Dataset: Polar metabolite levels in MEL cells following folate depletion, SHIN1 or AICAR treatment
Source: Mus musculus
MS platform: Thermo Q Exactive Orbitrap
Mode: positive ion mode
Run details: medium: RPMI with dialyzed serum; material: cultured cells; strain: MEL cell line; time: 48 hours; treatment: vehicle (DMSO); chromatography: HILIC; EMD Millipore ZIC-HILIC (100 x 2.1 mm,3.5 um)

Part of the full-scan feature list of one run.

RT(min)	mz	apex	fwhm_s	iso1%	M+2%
1.42	171.113	2.3e6	12	-	-
1.63	339.289	5.3e6	6	24	3
1.63	385.274	2.8e6	6	23	2
1.65	902.395	1.4e7	7	56	18
1.65	885.368	1.1e7	7	43	16
1.65	869.373	6.6e6	7	52	17
1.65	838.559	3.5e6	9	49	-
1.65	886.404	2.2e6	7	78	-
1.67	84.284	2.8e6	16	-	-
1.67	81.394	2.7e6	4	-	-
1.70	806.569	1.1e7	16	50	-
1.70	149.023	5.0e6	17	9	-
1.70	764.521	3.1e6	16	48	-
1.70	87.398	2.7e6	17	-	-
1.70	804.555	2.6e6	16	55	-
1.70	391.284	2.2e7	10	27	-
1.72	808.585	1.6e7	19	52	-
1.72	832.585	8.4e6	16	51	-
1.72	780.554	7.4e6	19	-	-
1.72	834.600	7.4e6	17	51	-
1.72	754.538	3.4e6	19	-	-
1.72	767.541	2.9e6	20	-	-
1.74	782.569	1.5e7	19	47	-
1.74	756.554	1.4e7	19	47	-
1.74	706.538	1.3e7	30	46	-
1.74	744.554	7.0e6	20	47	-
1.74	740.523	4.1e6	22	45	-
1.77	732.554	1.3e8	23	43	13
1.77	758.569	1.3e8	22	45	-
1.77	786.600	1.0e8	30	46	-
1.77	730.538	3.4e7	20	45	-
1.77	784.585	3.2e7	22	51	-
1.77	704.522	3.0e7	20	41	-
1.77	746.570	1.1e7	24	-	-
1.77	772.584	1.1e7	23	46	-
1.77	810.600	9.1e6	20	46	-
1.77	678.506	8.2e6	20	37	11
1.77	770.605	6.5e6	30	-	-
1.77	766.537	5.8e6	22	-	-
1.77	718.539	5.7e6	23	43	-
1.77	81.394	5.5e6	4	-	-
1.77	84.285	5.3e6	11	-	-
1.77	776.581	5.1e6	16	47	-
1.77	781.557	4.0e6	14	-	-
1.77	794.603	4.0e6	17	-	-
1.77	768.590	4.0e6	22	49	-
1.77	812.615	3.5e6	24	52	-
1.77	763.595	3.5e6	30	-	-
1.77	716.559	3.3e6	23	47	-
1.77	702.507	2.8e6	19	-	-
1.77	84.620	2.4e6	32	-	-
1.77	792.590	2.4e6	16	-	-
1.77	362.226	2.2e6	11	-	-
1.77	378.249	5.1e6	14	-	-
1.79	399.251	9.3e6	13	-	-
1.79	87.399	4.1e6	11	-	-
1.80	361.222	9.6e6	13	-	-
1.82	84.509	5.1e6	32	-	-
1.82	742.575	2.6e6	22	-	-
1.84	393.286	1.4e8	13	22	3
1.84	376.259	4.1e7	13	21	2
1.84	718.574	2.7e7	30	43	-
1.84	744.591	1.9e7	33	44	-
1.84	762.591	1.7e7	32	-	-
1.84	408.368	6.9e6	16	24	5
1.84	352.160	5.8e6	9	19	1
1.84	747.573	5.4e6	24	-	-
1.84	391.342	5.4e6	14	22	-
1.84	771.609	3.8e6	24	-	-
1.84	768.551	2.3e6	26	-	-
1.86	735.570	3.6e6	33	-	-
1.89	748.612	4.0e6	42	22	-
1.91	760.584	1.4e8	33	44	-
1.91	788.609	1.6e7	35	27	-
1.91	236.113	8.8e6	9	10	-
1.91	159.065	5.5e6	9	-	-
1.91	814.632	4.2e6	40	46	19
1.91	703.575	3.4e6	39	-	-
1.91	774.598	2.9e6	33	50	-
1.93	746.606	3.4e7	40	44	-
1.93	772.621	1.3e7	40	55	-
1.93	720.587	4.1e6	43	-	-
1.93	692.558	3.0e6	30	41	-
1.96	522.356	8.9e6	17	27	-
1.96	524.372	4.9e6	19	-	-
1.98	228.196	8.0e6	17	-	-
2.01	238.092	7.3e7	7	8	2
2.01	221.066	3.9e7	9	8	2
2.01	211.071	6.6e6	9	10	-
2.01	243.047	4.4e6	9	-	-
2.01	297.217	3.1e6	10	23	-
2.03	265.155	3.4e6	9	13	-
2.06	197.056	4.3e7	9	8	-
2.08	217.082	1.1e7	7	9	-
2.08	494.325	3.2e6	16	-	-
2.08	284.088	2.5e6	10	-	-
2.08	128.034	2.4e6	7	-	-
2.08	496.340	1.5e7	16	27	-
2.08	286.103	2.8e6	7	12	9
2.10	283.056	9.1e6	6	12	-
2.10	200.056	5.2e6	10	-	-
2.10	216.050	4.2e6	9	-	-
2.10	188.056	3.2e6	16	-	-
2.11	482.361	3.6e6	17	-	-
2.13	227.066	1.3e7	14	12	-
2.13	176.056	1.2e7	7	-	-
2.13	289.103	7.1e6	14	10	1
2.13	212.067	2.6e6	7	-	-
2.13	269.186	2.4e6	9	23	-
2.13	223.181	2.2e6	9	-	-
2.13	432.281	2.2e6	8	-	-
2.15	309.127	2.2e7	7	17	4
2.15	239.103	6.2e6	9	-	-
2.15	268.066	4.5e6	5	7	-
2.15	774.635	4.1e6	58	49	-
2.15	214.071	2.4e6	17	-	-
2.18	254.087	1.6e7	6	10	-
2.18	226.180	9.8e6	7	14	-
2.18	244.191	8.2e6	7	15	-
2.18	219.050	6.4e6	7	9	-
2.18	202.071	6.1e6	10	-	-
2.18	388.254	3.5e6	7	16	-
2.18	153.066	3.2e6	10	-	-
2.18	213.124	3.0e6	9	-	-
2.18	290.087	2.3e6	7	6	-
2.20	230.066	1.1e7	11	9	-
2.20	151.050	7.7e6	9	-	-
2.20	148.061	5.0e6	7	-	-
2.20	226.082	3.4e6	10	-	-
2.20	162.076	2.4e6	11	-	-
2.22	167.045	1.2e7	9	6	-
2.22	186.040	9.4e6	9	8	-
2.22	192.087	4.9e6	9	-	-
2.22	261.061	4.2e6	6	13	-
2.22	206.066	3.7e6	19	-	-
2.22	158.045	3.6e6	10	-	-
2.22	235.093	3.5e6	7	-	-
2.22	344.228	3.5e6	7	16	-
2.22	281.098	2.5e6	5	-	-
2.25	218.066	1.9e8	7	9	1
2.25	199.072	1.3e8	7	9	1
2.25	130.050	1.1e7	7	-	-
2.25	251.175	9.0e6	9	15	-
2.25	213.051	7.9e6	10	6	19
2.25	236.077	6.6e6	10	-	-
2.25	310.249	6.5e6	7	18	-
2.25	243.098	5.7e6	9	-	-
2.25	257.077	5.5e6	9	9	-
2.25	300.202	5.4e6	3	10	-
2.25	221.066	5.3e6	16	-	-
2.25	248.077	4.1e6	17	-	-
2.25	232.082	3.0e6	35	-	-
2.25	160.061	2.5e6	9	-	-
2.25	305.098	2.5e6	7	5	-
2.25	283.175	2.4e6	5	-	-
2.25	258.058	4.2e6	9	-	-
2.25	332.098	3.0e6	6	14	-
2.27	183.077	1.4e8	7	9	1
2.27	178.071	1.3e7	7	-	-
2.27	239.149	1.1e7	7	12	-
2.27	259.092	9.5e6	7	10	-
2.27	229.082	9.1e6	10	10	-
2.27	211.108	8.4e6	7	15	-
2.27	224.055	7.3e6	9	12	-
2.27	213.087	6.0e6	26	-	-
2.27	169.061	4.8e6	16	-	-
2.27	141.066	4.8e6	6	-	-
2.27	318.130	4.1e6	7	14	-
2.27	264.108	4.0e6	7	10	-
2.27	242.077	4.0e6	7	-	-
2.27	274.092	3.8e6	6	10	-
2.27	256.176	3.7e6	4	12	-
2.27	192.160	3.4e6	7	-	-
2.27	165.066	3.1e6	7	-	-
2.27	247.093	2.9e6	14	-	-
2.27	187.071	2.9e6	10	-	-
2.27	234.097	2.6e6	17	-	-
2.27	273.108	2.4e6	9	-	-
2.29	222.097	8.0e6	9	-	-
2.29	250.092	5.3e6	13	-	-
2.29	278.087	3.8e6	22	13	-
2.29	252.108	3.5e6	14	15	25
2.29	225.051	2.9e6	11	-	-
2.29	189.087	2.4e6	20	-	-
2.29	240.108	2.3e6	23	-	-
2.32	185.056	4.3e8	11	8	1
2.32	171.040	3.9e7	11	6	-
2.32	244.082	1.8e7	13	11	-
2.32	155.082	8.6e6	11	8	-
2.32	157.025	6.7e6	10	-	-
2.32	139.014	6.5e6	11	-	-
2.32	813.685	4.3e6	69	49	19
2.32	186.053	3.1e6	11	-	-
2.34	238.092	3.0e7	13	8	-
2.34	121.003	1.4e7	11	5	-
2.34	243.048	1.1e7	10	9	-
2.34	153.030	9.4e6	11	8	-
2.34	175.060	5.0e6	12	-	-
2.37	203.055	6.8e7	12	8	-
2.37	143.034	6.4e6	11	-	-
2.41	195.123	2.1e7	16	9	-
2.46	141.066	4.2e7	14	8	-
2.46	270.109	5.1e6	16	11	-
2.49	148.077	7.9e6	12	-	-
2.49	198.088	7.4e6	14	9	-
2.49	114.092	4.7e6	10	-	-
2.49	109.040	3.8e6	13	-	-
2.49	145.050	3.3e6	12	-	-
2.49	242.066	2.4e6	23	-	-
2.51	199.072	9.3e7	12	8	1
2.51	255.061	1.6e7	14	10	-
2.51	302.098	1.5e7	14	13	-
2.51	155.045	9.2e6	10	5	-
2.51	272.088	5.8e6	16	12	-
2.51	175.072	4.8e6	12	-	-
2.51	221.053	4.7e6	14	-	-
2.51	258.109	4.1e6	20	-	-
2.51	181.061	3.2e6	12	-	-
2.51	167.082	2.9e6	13	-	-
2.51	169.134	2.6e6	13	-	-
2.51	280.103	2.5e6	14	-	-
2.51	228.123	2.3e6	14	-	-
2.54	332.331	4.9e6	32	25	-
2.54	216.050	3.8e6	20	-	-
2.56	127.087	1.2e7	12	6	-
2.56	220.082	8.9e6	12	9	9
2.56	181.026	7.3e6	9	7	-
2.56	104.071	6.4e6	10	-	-
2.56	246.097	3.2e6	16	-	-
2.56	190.071	3.1e6	23	-	-
2.56	198.053	2.3e6	10	-	-
2.56	234.061	2.2e6	14	-	-
2.58	171.077	2.3e7	4	-	-
2.58	125.071	4.7e6	19	-	-
2.58	245.077	4.0e6	23	-	-
2.58	215.103	2.7e6	44	-	-
2.63	171.077	8.5e7	4	-	-
2.63	247.109	6.0e6	19	-	-
2.63	127.044	3.8e6	10	-	-
2.65	185.092	3.2e7	19	9	-
2.70	127.050	8.8e8	13	6	-
2.70	95.024	8.9e7	13	4	-
2.70	253.093	7.1e6	7	11	-
2.70	128.047	6.4e6	13	-	-
2.70	104.034	3.9e6	10	-	-
2.73	171.077	2.2e8	6	-	-
2.73	113.035	4.2e7	13	5	-
2.73	170.045	2.0e7	10	-	-
2.73	155.118	3.7e6	16	9	-
2.75	168.123	2.4e6	16	-	-
2.77	172.080	2.0e7	13	6	-
2.77	151.097	9.0e6	16	8	-
2.77	197.129	5.8e6	16	-	-
2.80	139.050	8.0e6	9	-	-
2.82	146.045	4.6e6	9	-	-
2.82	260.077	3.6e6	20	-	-
2.82	157.097	2.9e6	16	-	-
2.82	242.114	2.4e6	33	-	-
2.84	170.045	3.7e7	13	8	-
2.84	188.056	3.1e7	16	-	-
2.84	194.081	5.8e6	14	-	-
2.84	228.048	5.4e6	19	7	-
2.84	110.024	4.9e6	14	-	-
2.84	261.108	4.8e6	34	12	-
2.84	250.092	3.5e6	12	13	7
2.84	288.083	3.4e6	13	9	27
2.84	254.087	2.9e6	9	9	9
2.84	266.087	2.6e6	20	-	-
2.84	219.050	2.3e6	10	-	-
2.87	111.055	2.2e6	11	-	-
2.89	157.061	1.6e8	7	-	-
2.89	206.066	1.0e7	11	8	-
2.89	130.086	2.4e6	21	-	-
2.89	189.059	2.3e6	14	-	-
2.92	225.087	8.0e6	16	-	-
2.92	182.093	4.8e6	20	9	-
2.92	214.099	4.4e6	13	-	-
2.92	169.097	3.6e6	14	-	-
2.92	266.104	3.3e6	7	-	-
2.92	248.077	2.8e6	20	-	-
2.92	237.048	2.3e6	23	-	-
2.94	83.060	3.0e7	6	-	-
2.94	125.035	1.7e7	14	5	-
2.94	143.045	1.6e7	11	6	2
2.94	158.064	1.3e7	13	3	-
2.94	107.024	2.9e6	13	-	-
2.96	155.082	3.1e7	10	-	-
2.96	110.035	3.6e6	11	-	-
2.96	137.071	3.5e6	19	-	-
2.99	169.061	9.1e6	6	-	-
2.99	142.061	8.2e6	11	6	-
3.01	83.060	4.3e7	9	4	-
3.01	185.056	1.6e7	16	8	2
3.01	153.030	3.8e6	13	-	-
3.01	171.040	3.5e6	14	-	-
3.01	156.085	3.1e6	17	-	-
3.01	222.061	3.0e6	23	-	-
3.01	204.050	2.8e6	16	-	-
3.02	296.098	4.6e6	21	11	-
3.04	215.066	2.7e7	24	9	2
3.04	183.040	6.6e6	24	8	-
3.04	159.040	3.4e6	16	-	-
3.04	224.067	3.1e6	24	-	-
3.06	134.081	5.6e6	16	-	-
3.06	191.066	5.4e6	16	8	-
3.06	437.109	3.7e6	10	-	-
3.06	455.132	3.5e6	10	-	-
3.06	328.050	3.1e6	13	8	2
3.06	180.077	3.0e6	14	-	-
3.06	172.061	2.4e6	31	-	-
3.08	123.055	2.7e7	11	6	-
3.08	139.050	1.2e7	14	7	-
3.08	224.077	9.5e6	10	7	3
3.11	202.071	2.2e6	29	-	-
3.11	438.105	1.5e7	10	15	-
3.11	510.127	3.9e6	7	21	3
3.13	201.087	5.4e7	16	8	-
3.13	169.061	2.3e7	13	7	-
3.13	220.082	1.2e7	20	9	-
3.13	141.102	8.6e6	14	8	-
3.15	90.055	3.6e7	13	3	-
3.15	176.056	3.7e6	30	9	-
3.18	103.047	9.8e6	9	-	-
3.18	406.115	3.1e6	10	15	-
3.20	120.066	4.4e7	14	5	-
3.20	234.097	7.2e6	21	10	59
3.20	218.083	3.7e6	11	-	-
3.20	132.066	2.5e6	14	-	-
3.20	160.061	2.4e6	23	-	-
3.23	192.087	1.7e8	13	8	1
3.23	185.092	2.4e7	7	-	-
3.23	102.055	7.2e6	19	-	-
3.23	141.066	6.7e6	14	8	-
3.23	174.076	3.5e6	13	9	-
3.23	189.087	3.4e6	23	7	-
3.25	296.060	4.4e6	11	5	5
3.25	391.152	2.4e6	7	17	-
3.25	392.100	3.0e6	11	-	-
3.27	184.108	3.0e6	16	-	-
3.30	231.098	4.4e6	31	11	-
3.30	218.066	2.6e6	26	-	-
3.32	350.125	1.3e7	9	14	2
3.32	382.115	4.9e6	16	14	-
3.32	155.045	4.3e6	16	7	-
3.32	349.129	3.3e6	7	-	-
3.32	173.056	3.3e6	13	-	-
3.32	208.082	2.6e6	23	10	-
3.35	187.072	1.2e8	16	8	1
3.35	137.035	2.7e6	16	-	-
3.35	285.072	2.6e6	21	12	-
3.35	428.157	2.7e6	10	17	-
3.35	340.105	2.5e6	13	-	-
3.39	345.110	5.3e6	12	-	-
3.44	430.099	1.3e7	16	-	-
3.44	368.099	1.3e7	14	18	-
3.44	272.060	1.1e7	18	5	4
3.44	429.103	6.7e6	16	-	-
3.44	288.119	6.1e6	16	11	-
3.44	308.103	6.0e6	13	-	-
3.44	483.168	4.8e6	13	-	-
3.44	328.130	4.2e6	14	-	-
3.44	367.103	3.3e6	15	-	-
3.44	210.061	3.3e6	21	-	-
3.44	294.099	3.3e6	9	10	-
3.44	205.082	3.1e6	36	-	-
3.44	271.064	3.0e6	16	-	-
3.46	131.082	6.7e6	24	-	-
3.46	277.073	4.0e6	14	13	-
3.46	244.093	2.5e6	17	-	-
3.49	326.125	2.0e8	13	11	-
3.49	325.129	4.7e7	14	-	-
3.49	309.099	2.4e7	13	11	3
3.49	484.164	9.5e6	13	-	-
3.49	291.088	8.4e6	13	10	1
3.49	133.050	4.3e6	16	-	-
3.49	331.081	3.5e6	16	-	-
3.51	219.098	2.6e7	33	-	-
3.51	151.060	7.5e6	13	-	-
3.51	203.067	3.2e6	16	11	-
3.51	275.087	2.5e6	16	-	-
3.54	127.087	1.4e7	24	7	-
3.54	222.097	4.4e6	19	-	-
3.54	171.040	2.8e6	14	-	-
3.54	343.131	3.4e7	13	15	3
3.56	185.092	2.2e8	17	9	-
3.56	167.082	1.1e7	17	8	-
3.56	95.060	1.1e7	6	-	-
3.56	342.134	8.8e6	13	-	-
3.56	149.071	3.9e6	16	-	-
3.58	188.056	8.8e6	14	8	-
3.61	169.061	1.3e7	16	8	-
3.61	354.120	6.8e6	10	13	3
3.61	207.074	4.8e6	17	9	-
3.61	113.103	2.2e6	9	-	-
3.63	271.110	1.9e7	13	12	1
3.63	113.067	6.9e6	9	-	-
3.63	270.113	4.6e6	13	11	48
3.70	113.071	1.1e9	16	6	-
3.70	114.068	8.6e6	13	6	-
3.73	95.061	3.1e7	14	5	-
